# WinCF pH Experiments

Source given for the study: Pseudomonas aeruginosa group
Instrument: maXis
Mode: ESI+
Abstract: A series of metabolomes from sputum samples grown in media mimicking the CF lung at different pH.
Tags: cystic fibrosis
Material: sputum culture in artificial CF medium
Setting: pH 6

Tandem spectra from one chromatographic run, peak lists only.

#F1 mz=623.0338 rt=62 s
148.9604 257
173.0954 229
242.0387 192
328.0257 234
328.8939 234
331.9604 202
339.2298 202
379.0082 197
395.0801 211
395.9616 220
413.9773 192
415.9655 243
416.9512 225
423.0372 229
434.1728 247
453.0536 321
455.9810 202
475.9904 321
477.9975 353
488.9963 335
540.0074 806
540.9943 238
541.0083 234
550.4218 257
551.2055 243
558.0222 197
559.0023 234
623.0328 999

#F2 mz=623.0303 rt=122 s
97.0272 181
136.0593 178
154.1871 150
169.0935 127
173.0897 164
213.1242 150
229.9256 125
274.9320 133
365.9413 164
380.9524 136
393.9695 153
413.9883 150
415.9826 249
425.1483 119
427.8536 161
453.2005 139
455.9807 311
457.9755 175
475.9882 130
482.2318 158
496.9657 133
511.2379 136
512.1417 170
540.0022 458
541.0172 130
558.0171 164
605.4498 133
623.0355 999

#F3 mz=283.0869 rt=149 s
91.9750 93
110.0194 110
110.0756 115
110.0986 115
112.0911 123
115.0844 130
119.0363 111
127.0733 116
129.0994 91
134.9999 101
135.1199 111
136.0611 999
137.0644 162
147.1127 106
148.0642 104
152.0575 96
175.1440 89
184.1026 96
186.9264 94
194.1533 98
209.1333 182
212.1481 99
213.1075 103
214.1214 131
215.0270 93
219.1388 99
240.9083 108
265.2311 116

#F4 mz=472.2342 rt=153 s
98.9439 135
99.0547 154
112.0532 157
127.0501 304
136.0629 389
145.0825 140
147.1392 135
152.0608 297
155.0427 142
171.0771 135
173.0954 202
189.0872 999
192.0825 261
213.1712 147
216.0833 318
291.1199 145
317.6578 142
357.1698 154
364.0207 173
365.6800 178
386.6979 292
387.2017 335
387.7186 230
388.1961 140
402.2240 270
411.1793 161
435.2197 145
438.2123 154

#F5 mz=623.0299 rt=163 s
97.0255 250
112.0496 376
136.0613 503
171.1162 257
173.0917 273
211.1128 215
230.1150 207
231.9895 292
233.0899 211
252.1463 242
255.1443 219
256.1613 219
264.0668 234
284.1618 207
307.6655 211
309.9569 230
343.2838 207
362.1724 250
400.1815 334
415.9712 215
438.2373 234
474.3300 230
520.7032 284
530.5468 284
538.8986 230
540.0024 253
544.7563 238
623.0346 999

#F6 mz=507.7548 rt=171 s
116.0716 568
117.0761 214
117.9919 154
155.0801 178
178.0588 347
195.0876 578
229.1403 164
246.1350 164
272.0073 154
286.1362 999
287.1425 337
304.1333 197
325.1755 164
326.1663 200
344.9838 166
351.1907 212
365.1629 209
365.1928 159
365.6818 260
381.2088 380
383.1907 980
384.1913 255
394.1917 154
407.7129 310
421.7135 258
438.2289 164
440.2097 359
440.3079 159

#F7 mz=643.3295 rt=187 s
132.1046 101
150.8881 44
166.9889 51
183.8519 40
209.0992 57
209.1230 44
217.0830 68
225.1298 42
228.1115 42
229.1541 999
230.1589 160
238.1427 42
245.0742 71
267.1348 40
286.1390 208
340.1986 39
387.1870 111
388.1863 40
397.1721 47
399.1748 40
415.1786 211
423.1848 57
483.2511 61
508.7394 47
512.2330 112
552.3126 42
557.2896 40
643.3303 45

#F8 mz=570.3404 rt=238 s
104.1107 182
110.0754 92
129.1045 83
144.0831 75
175.0331 83
184.0728 999
184.0994 80
185.0736 141
249.2158 74
255.9064 116
257.9456 72
270.1772 99
285.0935 72
305.0242 83
306.9644 114
309.1205 69
314.7940 80
336.0406 75
347.0315 75
356.8123 92
357.1429 86
371.2117 83
389.1006 74
400.1887 83
430.1844 69
452.2358 68
469.4239 71
524.9974 81

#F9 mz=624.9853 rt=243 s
129.1003 93
287.9442 85
355.2681 119
378.0089 87
393.9672 141
399.6890 91
415.9741 94
459.0055 85
459.9804 117
472.9246 88
473.9477 99
485.1014 87
510.2831 99
526.0048 88
527.0287 87
540.0031 108
551.9438 94
553.8981 129
605.9600 175
606.9673 111
607.9589 712
608.0264 90
608.0914 85
608.9572 145
609.9540 211
610.0292 105
622.0288 999
623.0366 409

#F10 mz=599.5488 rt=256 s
119.0891 95
132.9911 118
140.1422 289
208.0910 91
221.0378 91
251.1246 104
328.0149 104
349.1646 97
352.1424 93
357.2336 86
368.0710 109
372.2088 100
389.2307 106
395.1947 77
399.0211 104
403.1773 127
410.9536 99
445.0756 113
452.8717 84
464.9093 79
487.4186 86
504.2586 151
512.8856 91
522.9781 86
523.2145 97
556.7496 81
566.4392 77
599.5466 999

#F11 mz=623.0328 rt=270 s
156.0741 329
185.0991 587
212.0959 451
248.9685 400
287.9474 367
288.0182 361
290.9316 348
311.1691 522
350.8494 329
369.0098 380
393.9752 412
412.3047 329
412.7327 451
415.9697 367
455.9737 354
458.1708 374
474.8974 445
477.9876 393
504.2654 619
523.1146 387
526.2639 419
529.0736 342
539.5726 393
540.0069 999
540.3486 438
544.1674 342
558.0102 574
586.9745 329

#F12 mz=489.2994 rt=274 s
129.1408 244
158.0794 324
207.1401 277
226.0963 324
263.1243 286
269.0613 263
281.0006 249
284.1952 239
287.1348 249
288.1665 281
306.1992 249
317.9624 319
319.2042 253
333.1541 239
339.2554 263
340.2520 328
345.0316 235
356.0060 230
361.3177 249
413.2679 455
416.3019 281
419.2027 230
431.3443 281
433.2165 239
446.7083 235
464.1765 263
470.2767 469
489.3003 999
